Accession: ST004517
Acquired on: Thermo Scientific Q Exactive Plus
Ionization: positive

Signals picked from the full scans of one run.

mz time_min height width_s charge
431.2210 6.04 7.6e5 4 1
391.2076 6.04 5.6e5 4 1
289.1183 6.05 1.7e6 3 1
314.2172 6.06 6.0e5 3 1
356.2278 6.07 2.0e6 5 1
311.1700 6.07 1.6e6 4 1
267.1803 6.07 8.3e5 11 -
485.2029 6.08 4.5e5 4 1
488.2711 6.09 5.4e5 4 1
358.2436 6.11 3.0e6 5 1
341.2172 6.11 6.7e5 5 1
298.1863 6.12 6.9e5 5 1
303.1917 6.14 9.4e5 4 -
356.1858 6.14 1.5e6 3 1
202.1389 6.18 3.0e6 3 2
492.3014 6.18 7.2e5 8 1
403.2702 6.18 4.9e5 3 1
460.3114 6.19 4.4e6 4 1
302.1501 6.19 1.9e6 10 1
279.1704 6.19 7.5e5 3 1
437.2356 6.19 7.4e5 3 1
256.6634 6.20 5.7e5 6 2
275.1027 6.21 6.5e5 3 1
253.1184 6.21 5.1e5 4 1
373.7184 6.21 4.7e5 4 2
204.1245 6.25 5.8e5 4 -
174.1127 6.26 1.1e6 4 1
128.1070 6.26 8.3e5 7 1
180.0656 6.27 2.2e6 4 1
222.0763 6.27 7.7e5 4 1
394.1972 6.30 5.7e5 4 1
460.2388 6.30 5.4e5 14 1
474.2907 6.31 1.5e6 3 1
429.2331 6.31 8.6e5 4 1
323.1602 6.31 4.9e5 5 1
268.1391 6.35 5.6e5 5 -
192.0655 6.37 9.1e5 5 1
146.0601 6.37 5.1e5 5 1
303.1704 6.45 2.3e6 3 1
402.2697 6.45 2.3e6 4 1
